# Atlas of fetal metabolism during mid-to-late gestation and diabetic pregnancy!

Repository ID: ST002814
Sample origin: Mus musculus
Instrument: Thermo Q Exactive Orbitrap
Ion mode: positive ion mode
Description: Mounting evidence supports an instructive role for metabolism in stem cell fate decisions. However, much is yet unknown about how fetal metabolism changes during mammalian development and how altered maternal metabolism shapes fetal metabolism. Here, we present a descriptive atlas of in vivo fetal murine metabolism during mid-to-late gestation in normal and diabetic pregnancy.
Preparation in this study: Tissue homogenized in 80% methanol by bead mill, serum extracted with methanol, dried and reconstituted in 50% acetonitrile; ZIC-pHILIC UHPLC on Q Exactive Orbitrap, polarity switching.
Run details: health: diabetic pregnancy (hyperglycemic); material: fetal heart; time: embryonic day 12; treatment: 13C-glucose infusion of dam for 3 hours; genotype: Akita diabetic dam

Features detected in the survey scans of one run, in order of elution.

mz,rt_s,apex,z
207.092,731,2.1e4,-
236.073,731,1.7e4,-
324.063,731,1.5e4,-
347.075,731,1.4e4,-
283.037,731,1.3e4,-
291.024,731,1.2e4,-
273.068,731,1.1e4,-
122.060,731,9.0e3,-
200.165,731,8.8e3,-
177.055,731,8.1e3,-
128.071,731,8.0e3,-
382.201,731,7.9e3,-
387.030,731,7.8e3,-
216.160,731,6.9e3,-
236.113,731,5.5e3,-
212.175,734,1.9e4,-
396.148,734,8.2e3,-
164.092,734,6.5e3,-
147.134,738,5.7e4,-
113.060,738,7.4e3,-
185.154,738,6.0e3,-
299.258,738,5.6e3,-
212.014,741,3.1e4,-
212.063,744,5.0e4,-
212.104,744,3.5e4,-
245.025,744,6.5e3,-
175.110,747,9.8e4,-
468.183,747,6.0e4,-
175.107,747,4.1e4,-
555.148,747,2.7e4,-
221.074,747,7.3e3,-
464.018,747,7.2e3,-
176.962,747,7.2e3,-
118.073,747,5.9e3,-
124.044,747,5.5e3,-
188.092,747,5.1e3,-
175.126,750,8.4e4,-
366.041,750,6.4e4,-
175.179,750,6.0e4,-
97.992,750,5.4e4,-
385.073,750,4.0e4,-
304.066,750,4.0e4,-
360.033,750,3.9e4,-
401.051,750,3.5e4,-
175.103,750,3.4e4,-
175.132,750,2.9e4,-
166.065,750,2.7e4,-
665.129,750,2.7e4,-
175.098,750,2.4e4,-
130.098,750,2.2e4,-
407.055,750,1.7e4,-
388.023,750,1.7e4,-
423.032,750,1.7e4,-
348.073,750,1.6e4,-
339.104,750,1.5e4,-
175.303,750,1.4e4,-
382.015,750,9.6e3,-
426.050,750,8.5e3,-
464.005,750,8.3e3,-
198.098,750,6.9e3,-
191.128,750,6.8e3,-
308.091,750,6.4e3,-
216.067,750,6.3e3,-
288.196,750,6.1e3,-
242.158,750,6.1e3,-
158.093,754,1.3e5,1
386.207,754,8.5e4,1
219.109,754,4.5e4,-
70.065,754,3.0e4,-
213.075,754,2.0e4,-
518.172,754,1.7e4,-
253.097,754,1.7e4,-
371.213,754,1.5e4,-
304.992,754,8.5e3,-
279.094,754,8.5e3,-
206.103,754,7.4e3,-
226.098,754,7.0e3,-
74.024,754,6.4e3,-
198.113,754,6.2e3,-
198.149,754,6.1e3,-
136.076,754,5.9e3,-
354.285,754,5.7e3,-
191.164,754,5.5e3,-
181.048,754,4.9e3,-
175.094,757,1.5e5,1
123.041,757,9.9e4,1
219.083,757,8.4e4,-
238.115,757,5.3e4,-
254.093,757,4.3e4,-
175.138,757,2.9e4,-
237.081,757,2.6e4,-
295.078,757,2.2e4,-
349.231,757,1.8e4,-
276.074,757,1.6e4,-
201.116,757,1.5e4,-
223.097,757,1.4e4,-
179.091,757,1.3e4,-
447.347,757,1.2e4,-
235.057,757,1.0e4,-
317.060,757,9.0e3,-
259.076,757,8.8e3,-
157.109,757,8.7e3,-
295.119,757,8.4e3,-
246.922,757,7.1e3,-
253.059,757,6.9e3,-
184.966,757,6.9e3,-
177.958,757,6.1e3,-
161.092,757,5.0e3,-
163.076,757,5.0e3,-
139.018,760,1.9e5,1
164.067,760,1.8e5,1
175.142,760,1.1e5,-
175.147,760,5.4e4,-
212.061,760,5.0e4,1
165.068,760,2.1e4,-
257.150,760,1.3e4,-
104.082,760,1.1e4,-
200.184,760,1.0e4,-
184.134,760,7.9e3,-
167.047,760,7.6e3,-
262.944,760,6.8e3,-
384.221,760,6.7e3,-
174.149,760,6.4e3,-
178.986,760,6.0e3,-
183.098,760,5.9e3,-
92.071,760,5.7e3,-
370.234,760,5.5e3,-
204.160,760,4.9e3,-
357.973,760,4.8e3,-
175.060,764,2.9e4,-
342.170,764,9.8e3,-
158.922,764,9.3e3,-
180.102,764,8.3e3,-
139.050,764,7.9e3,-
195.065,764,6.9e3,-
230.175,764,6.1e3,-
187.097,764,5.9e3,-
331.002,764,5.5e3,-
127.076,764,4.6e3,-
157.029,768,1.8e4,-
320.969,768,1.0e4,-
187.108,768,5.2e3,-
180.045,771,4.7e4,-
396.916,771,1.5e4,-
322.910,771,1.4e4,-
313.983,771,1.4e4,-
391.961,771,1.3e4,-
280.935,771,6.6e3,-
137.981,771,5.8e3,-
379.900,771,4.7e3,-
112.051,771,4.4e3,-
211.117,774,2.8e4,-
144.113,774,1.2e4,-
189.123,774,7.6e3,-
244.118,774,6.5e3,-
166.098,774,4.9e3,-
434.039,774,4.9e3,-
189.148,774,4.9e3,-
143.011,774,4.5e3,-
236.113,774,3.9e3,-
190.132,778,2.2e4,-
163.033,778,1.7e4,-
318.939,778,1.0e4,-
198.943,778,6.4e3,-
321.913,778,5.7e3,-
233.099,778,5.4e3,-
119.086,778,4.6e3,-
353.207,778,4.3e3,-
212.129,781,4.1e4,-
275.091,781,1.9e4,-
400.888,781,1.3e4,-
189.204,781,7.9e3,-
302.917,781,6.7e3,-
295.973,781,6.4e3,-
167.107,781,6.1e3,-
201.113,781,5.8e3,-
416.028,781,4.1e3,-
145.109,785,8.5e3,-
324.899,785,6.3e3,-
303.958,785,6.0e3,-
402.876,785,4.7e3,-
244.933,788,1.3e4,-
243.000,788,9.5e3,-
336.915,792,7.7e3,-
255.232,792,3.6e3,-
451.120,799,6.1e3,-
319.936,799,5.1e3,-
226.160,799,3.9e3,-
218.936,799,3.7e3,-
113.071,803,4.1e3,-
212.116,806,8.0e3,-
197.154,806,3.7e3,-
118.101,810,4.2e3,-
154.086,810,3.8e3,-
223.955,814,1.3e4,-
234.091,814,3.5e3,-
141.051,817,5.4e4,-
197.009,821,1.9e4,-
212.175,821,1.8e4,-
212.986,821,6.2e3,-
118.073,821,4.4e3,-
171.089,821,4.4e3,-
138.066,821,3.9e3,-
217.950,824,2.4e4,-
91.055,824,3.6e3,-
212.121,828,4.8e3,-
187.133,828,3.6e3,-
298.274,831,4.1e3,-
101.060,831,3.6e3,-
212.132,835,2.7e4,-
268.104,835,3.5e3,-
257.933,838,2.5e5,-
262.888,838,8.4e4,-
274.959,838,7.6e4,-
279.915,838,4.2e4,-
284.870,838,4.1e4,-
360.906,838,1.3e4,-
300.844,838,8.8e3,-
325.897,838,8.8e3,-
278.862,838,8.2e3,-
320.928,838,7.3e3,-
366.911,838,7.2e3,-
303.903,838,6.6e3,-
344.929,838,6.3e3,-
382.888,838,6.2e3,-
469.021,838,6.0e3,-
473.976,838,5.7e3,-
156.991,838,3.9e3,-
284.197,842,1.7e4,-
306.852,842,1.1e4,-
212.140,842,8.7e3,-
280.984,842,6.3e3,-
225.021,842,4.7e3,-
354.285,842,4.1e3,-
212.053,845,1.1e4,-
337.899,849,1.5e5,-
354.926,849,9.8e4,-
258.120,849,2.1e4,-
400.896,849,1.1e4,-
421.827,849,6.2e3,-
462.855,849,4.8e3,-
171.121,849,3.9e3,-
342.855,853,3.9e4,-
359.881,853,3.8e4,-
364.837,853,3.2e4,-
416.873,853,9.3e3,-
386.818,853,8.7e3,-
405.850,853,8.4e3,-
399.846,853,7.5e3,-
137.025,853,3.8e3,-
116.002,856,8.7e3,-
419.915,856,4.4e3,-
380.811,856,4.1e3,-
415.211,856,3.8e3,-
212.117,860,8.3e3,-
212.010,860,7.9e3,-
277.095,860,4.5e3,-
291.069,863,2.2e4,-
232.118,863,4.4e3,-
216.124,863,4.2e3,-
240.048,867,8.8e3,-
143.049,867,8.1e3,-
240.998,867,7.3e3,-
257.968,867,6.8e3,-
269.005,867,6.6e3,-
275.978,867,5.0e3,-
198.906,867,4.9e3,-
437.925,867,4.1e3,-
379.900,867,4.0e3,-
203.994,867,3.8e3,-
331.944,867,3.6e3,-
212.126,870,3.0e4,-
274.994,870,1.8e4,-
304.937,870,1.5e4,-
403.938,870,4.8e3,-
256.976,870,4.4e3,-
239.964,874,1.4e4,-
370.982,874,9.1e3,-
294.025,874,8.2e3,-
453.903,874,6.1e3,-
223.986,874,5.9e3,-
156.991,874,4.7e3,-
155.982,874,4.7e3,-
212.015,877,2.1e4,-
216.048,877,7.8e3,-
260.998,877,6.6e3,-
545.999,877,5.3e3,-
311.945,877,5.2e3,-
432.888,877,4.7e3,-
122.007,881,4.7e4,1
198.001,881,2.9e4,-
351.937,881,2.0e4,-
250.994,881,2.0e4,-
290.035,881,1.9e4,-
274.057,881,1.8e4,-
346.982,881,1.6e4,-
195.975,881,1.1e4,-
233.968,881,1.1e4,-
247.983,881,7.5e3,-
284.988,881,5.5e3,-
200.128,881,5.1e3,-
171.960,881,4.1e3,-
496.839,881,4.0e3,-
197.017,884,4.3e4,-
257.153,884,2.9e4,-
434.892,884,2.3e4,-
297.961,884,2.3e4,-
251.978,884,1.7e4,-
375.938,884,1.3e4,-
274.944,884,1.3e4,-
417.865,884,1.2e4,-
173.017,884,1.0e4,-
439.848,884,8.4e3,-
373.945,884,7.3e3,-
277.958,884,7.2e3,-
497.888,884,5.9e3,-
100.025,884,5.5e3,-
256.984,884,4.9e3,-
115.123,884,4.3e3,-
186.186,884,4.3e3,-
286.201,884,3.8e3,-
158.165,888,2.4e5,1
193.095,888,3.6e4,-
174.001,888,1.4e4,-
375.925,888,4.6e3,-
370.234,888,4.2e3,-
199.980,888,3.9e3,-
378.901,892,1.2e4,-
178.903,892,1.2e4,-
356.006,892,1.0e4,-
136.946,892,7.8e3,-
142.052,892,6.2e3,-
153.958,892,6.0e3,-
452.881,892,5.9e3,-
272.033,892,4.7e3,-
118.101,892,4.5e3,-
335.907,892,4.3e3,-
219.989,892,3.9e3,-
137.984,895,6.3e4,-
212.091,895,5.3e4,-
116.082,895,4.0e4,-
273.960,895,3.5e4,-
212.129,895,3.3e4,-
374.903,895,1.8e4,-
418.893,895,1.4e4,-
300.923,895,8.5e3,-
179.011,895,6.7e3,-
142.939,895,5.5e3,-
454.870,895,5.2e3,-
219.971,895,4.7e3,-
218.936,895,4.1e3,-
268.191,895,3.6e3,-
261.946,899,1.0e4,-
199.996,899,9.8e3,-
202.069,899,9.2e3,-
438.841,899,5.7e3,-
316.991,899,4.2e3,-
212.064,902,2.6e4,-
209.069,902,2.2e4,-
96.958,902,2.1e4,-
122.970,902,8.6e3,-
252.049,902,3.9e3,-
188.092,902,3.8e3,-
226.160,902,3.8e3,-
239.933,905,1.3e4,-
220.920,905,8.7e3,-
222.946,905,5.5e3,-
419.893,905,4.5e3,-
101.060,905,3.9e3,-
162.071,909,9.9e3,-
215.077,909,8.4e3,-
340.029,909,6.9e3,-
236.898,909,5.8e3,-
344.893,909,4.6e3,-
178.969,909,4.2e3,-
238.899,912,1.1e4,-
180.904,912,9.1e3,-
180.940,912,7.4e3,-
219.930,912,5.9e3,-
214.940,912,5.9e3,-
161.999,912,5.8e3,-
458.886,912,5.0e3,-
116.107,912,4.5e3,-
142.948,916,7.4e4,-
136.950,916,3.5e4,-
218.896,916,2.4e4,-
296.926,916,2.3e4,-
222.921,916,1.2e4,-
422.865,916,1.0e4,-
198.962,916,6.9e3,-
395.999,916,6.5e3,-
212.118,916,6.3e3,-
162.929,919,8.0e4,-
256.059,919,4.6e4,-
219.983,919,2.9e4,-
212.106,919,2.0e4,-
196.967,919,9.5e3,-
266.915,919,9.3e3,-
160.902,919,8.6e3,-
284.928,919,5.3e3,-
